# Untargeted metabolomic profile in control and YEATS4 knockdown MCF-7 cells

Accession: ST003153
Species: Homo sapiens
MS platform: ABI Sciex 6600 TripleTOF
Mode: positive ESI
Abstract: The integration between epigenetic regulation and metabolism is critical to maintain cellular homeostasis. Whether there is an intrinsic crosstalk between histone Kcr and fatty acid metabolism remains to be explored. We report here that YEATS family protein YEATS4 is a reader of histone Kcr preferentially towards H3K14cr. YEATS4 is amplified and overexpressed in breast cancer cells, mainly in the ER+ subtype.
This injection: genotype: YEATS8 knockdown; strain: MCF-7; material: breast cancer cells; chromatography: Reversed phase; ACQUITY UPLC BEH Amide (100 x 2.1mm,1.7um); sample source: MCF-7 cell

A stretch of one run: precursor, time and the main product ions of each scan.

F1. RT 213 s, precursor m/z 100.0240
ProductMz | rel_int %
:--- | :---
40.922 | 29
41.028 | 100
42.034 | 67
43.018 | 67
44.014 | 33
45.945 | 29
54.990 | 33
55.990 | 67
58.030 | 67
58.996 | 67
71.950 | 33
82.069 | 33
83.066 | 33
89.942 | 33

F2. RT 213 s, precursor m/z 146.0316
ProductMz | rel_int %
:--- | :---
57.989 | 5
58.996 | 100
86.990 | 12
100.023 | 56

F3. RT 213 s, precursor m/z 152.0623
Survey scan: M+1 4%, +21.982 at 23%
ProductMz | rel_int %
:--- | :---
43.029 | 7
55.030 | 6
82.040 | 6
107.037 | 5
110.037 | 49
135.034 | 100
152.059 | 15

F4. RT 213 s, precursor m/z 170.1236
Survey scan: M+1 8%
ProductMz | rel_int %
:--- | :---
43.055 | 9
44.013 | 9
55.055 | 87
57.070 | 9
67.055 | 12
68.051 | 12
69.072 | 9
79.056 | 24
82.043 | 12
83.089 | 15
110.037 | 57
111.095 | 12
135.034 | 100
152.061 | 12

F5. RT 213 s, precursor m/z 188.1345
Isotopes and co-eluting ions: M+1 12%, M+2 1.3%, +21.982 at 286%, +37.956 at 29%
ProductMz | rel_int %
:--- | :---
55.055 | 100
57.072 | 24
67.054 | 27
69.071 | 14
79.057 | 44
81.073 | 21
83.088 | 89
91.054 | 11
93.071 | 13
97.103 | 53
100.114 | 12
107.087 | 30
124.113 | 16
125.102 | 22

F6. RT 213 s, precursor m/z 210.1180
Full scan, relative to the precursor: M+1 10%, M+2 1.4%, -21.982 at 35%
ProductMz | rel_int %
:--- | :---
42.033 | 9
55.054 | 6
59.062 | 100
83.089 | 9
88.075 | 6
97.104 | 6
106.090 | 8

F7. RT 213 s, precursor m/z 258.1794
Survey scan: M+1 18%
ProductMz | rel_int %
:--- | :---
60.082 | 7
69.071 | 7
71.954 | 7
85.028 | 100
97.064 | 5
98.978 | 82
99.979 | 5
109.046 | 5
126.070 | 100
155.036 | 5
155.940 | 7
157.023 | 5
240.108 | 5

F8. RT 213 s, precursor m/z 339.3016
ProductMz | rel_int %
:--- | :---
98.978 | 46
152.061 | 29
214.955 | 7
256.973 | 100
274.988 | 7

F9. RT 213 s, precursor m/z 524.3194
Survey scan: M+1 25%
ProductMz | rel_int %
:--- | :---
256.975 | 10
339.307 | 100

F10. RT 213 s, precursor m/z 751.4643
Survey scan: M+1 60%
ProductMz | rel_int %
:--- | :---
42.056 | 7
162.062 | 7
177.025 | 7
184.082 | 21
211.187 | 7
223.091 | 7
251.292 | 7
255.026 | 7
265.267 | 7
315.110 | 7
339.299 | 100
394.948 | 14
673.489 | 21
707.479 | 14

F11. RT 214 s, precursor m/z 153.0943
ProductMz | rel_int %
:--- | :---
43.033 | 5
44.036 | 5
55.031 | 10
60.087 | 5
61.092 | 5
79.056 | 10
82.043 | 10
83.050 | 10
96.074 | 10
108.046 | 10
110.041 | 20
111.040 | 55
135.045 | 10
136.035 | 100

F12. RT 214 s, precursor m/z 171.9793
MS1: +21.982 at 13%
ProductMz | rel_int %
:--- | :---
41.027 | 33
55.058 | 67
56.051 | 33
58.066 | 33
71.959 | 33
79.054 | 33
81.069 | 33
104.036 | 33
112.929 | 100
118.070 | 100
121.045 | 33
136.042 | 67
144.074 | 33
145.086 | 33

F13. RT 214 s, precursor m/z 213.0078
ProductMz | rel_int %
:--- | :---
44.050 | 50
56.967 | 100
69.073 | 50
70.056 | 50
71.943 | 50
72.943 | 100
98.987 | 50
108.047 | 50
112.923 | 100
152.061 | 50
155.060 | 50
155.961 | 50
192.070 | 50
196.088 | 50

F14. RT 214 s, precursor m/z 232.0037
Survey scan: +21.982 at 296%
ProductMz | rel_int %
:--- | :---
45.046 | 25
53.035 | 25
56.966 | 25
69.019 | 25
85.030 | 100
96.045 | 25
98.977 | 50
100.054 | 25
142.926 | 25
145.036 | 25
158.155 | 21
168.087 | 25
204.897 | 25
219.210 | 25

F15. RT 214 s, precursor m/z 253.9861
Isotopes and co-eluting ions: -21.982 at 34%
ProductMz | rel_int %
:--- | :---
60.056 | 33
72.947 | 67
82.000 | 67
83.064 | 33
84.082 | 33
86.098 | 67
87.050 | 67
88.077 | 33
97.067 | 33
103.065 | 100
111.043 | 67
125.990 | 67
127.987 | 67
163.109 | 67

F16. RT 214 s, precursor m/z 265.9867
ProductMz | rel_int %
:--- | :---
73.028 | 5
82.031 | 7
136.065 | 100
137.068 | 26
148.060 | 24
149.064 | 5
150.063 | 9
177.070 | 5
178.078 | 7
179.081 | 5
191.084 | 5

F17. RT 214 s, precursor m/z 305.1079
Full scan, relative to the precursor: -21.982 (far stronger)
ProductMz | rel_int %
:--- | :---
46.069 | 33
67.044 | 33
104.955 | 33
120.077 | 33
136.068 | 100
137.052 | 33
146.927 | 67
148.064 | 33
198.962 | 33
218.950 | 33
222.963 | 67
257.086 | 67
269.087 | 33
288.072 | 67

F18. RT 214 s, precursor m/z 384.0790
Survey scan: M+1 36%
ProductMz | rel_int %
:--- | :---
86.969 | 33
88.026 | 33
89.073 | 33
131.062 | 33
134.030 | 100
136.065 | 33
184.044 | 33
210.856 | 33
210.978 | 33
250.982 | 33
260.974 | 33
283.986 | 33
292.831 | 33
324.051 | 67

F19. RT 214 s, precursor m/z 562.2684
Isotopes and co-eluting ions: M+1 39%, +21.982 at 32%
ProductMz | rel_int %
:--- | :---
59.988 | 6
89.059 | 6
96.906 | 6
123.961 | 6
136.940 | 6
139.961 | 6
141.910 | 6
156.103 | 6
160.061 | 6
161.174 | 6
170.208 | 6
260.954 | 6
457.224 | 100
475.240 | 23

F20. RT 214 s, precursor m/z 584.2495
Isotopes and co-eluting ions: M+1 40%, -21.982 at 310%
ProductMz | rel_int %
:--- | :---
61.979 | 25
104.024 | 25
157.104 | 25
211.187 | 25
228.068 | 25
252.161 | 25
277.094 | 25
376.784 | 25
438.921 | 25
440.802 | 25
457.227 | 50
464.495 | 25
475.236 | 100
482.281 | 25

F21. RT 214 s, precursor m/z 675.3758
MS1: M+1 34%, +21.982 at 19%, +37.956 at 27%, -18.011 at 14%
ProductMz | rel_int %
:--- | :---
155.009 | 25
293.685 | 25
353.676 | 25
371.069 | 50
415.342 | 100
448.527 | 25
469.808 | 25
481.883 | 25
491.382 | 25
497.213 | 25
544.195 | 25
554.978 | 25
584.220 | 25
613.899 | 25

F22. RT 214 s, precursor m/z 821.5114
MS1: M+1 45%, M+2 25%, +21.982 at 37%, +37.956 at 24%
ProductMz | rel_int %
:--- | :---
55.001 | 33
125.048 | 33
145.152 | 33
158.861 | 33
275.021 | 33
330.762 | 33
360.143 | 33
389.901 | 33
435.225 | 33
503.289 | 33
548.330 | 67
599.344 | 67
690.396 | 100
821.514 | 100

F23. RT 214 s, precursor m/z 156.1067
ProductMz | rel_int %
:--- | :---
41.043 | 50
56.968 | 25
68.053 | 25
69.075 | 25
72.085 | 25
81.048 | 50
82.054 | 25
83.061 | 100
84.084 | 50
85.084 | 25
93.044 | 50
95.064 | 75
96.083 | 50
110.071 | 100

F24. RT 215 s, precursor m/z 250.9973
ProductMz | rel_int %
:--- | :---
56.053 | 15
59.050 | 30
76.946 | 15
115.061 | 15
117.061 | 15
132.088 | 30
141.092 | 15
142.062 | 15
143.081 | 30
150.975 | 15
159.072 | 15
160.079 | 44
196.973 | 30
223.984 | 100

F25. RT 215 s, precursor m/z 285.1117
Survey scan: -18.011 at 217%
ProductMz | rel_int %
:--- | :---
136.066 | 100
137.071 | 17
138.070 | 6
153.014 | 6
156.951 | 6
184.951 | 6
267.101 | 6
268.112 | 9

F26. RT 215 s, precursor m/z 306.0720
ProductMz | rel_int %
:--- | :---
46.065 | 50
60.021 | 50
86.097 | 100
89.006 | 50
102.058 | 100
110.049 | 50
110.909 | 50
113.050 | 50
114.059 | 50
130.890 | 50
136.066 | 50
136.937 | 50
137.055 | 100
138.046 | 50

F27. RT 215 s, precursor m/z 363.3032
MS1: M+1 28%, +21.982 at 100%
ProductMz | rel_int %
:--- | :---
67.056 | 33
79.054 | 100
81.074 | 33
83.089 | 33
86.100 | 33
93.072 | 67
121.099 | 67
123.035 | 33
129.059 | 33
133.820 | 33
148.091 | 33
151.115 | 33
159.122 | 33
160.866 | 33

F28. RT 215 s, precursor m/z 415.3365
ProductMz | rel_int %
:--- | :---
62.085 | 50
70.995 | 50
106.117 | 50
120.893 | 50
136.937 | 50
252.968 | 50
253.966 | 50
256.985 | 100
264.981 | 50
270.899 | 50
273.882 | 50
325.000 | 50
325.120 | 50
347.801 | 50

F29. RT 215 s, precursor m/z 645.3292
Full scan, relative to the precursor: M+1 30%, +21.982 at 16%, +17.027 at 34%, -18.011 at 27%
ProductMz | rel_int %
:--- | :---
45.974 | 7
46.924 | 7
88.962 | 7
107.094 | 7
109.065 | 7
129.053 | 7
145.076 | 7
163.118 | 7
234.101 | 7
239.164 | 7
261.058 | 7
283.028 | 14
368.348 | 14
385.291 | 100

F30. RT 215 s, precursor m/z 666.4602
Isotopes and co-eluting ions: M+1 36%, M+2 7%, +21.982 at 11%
ProductMz | rel_int %
:--- | :---
184.078 | 100
385.291 | 8
389.313 | 20
666.465 | 82
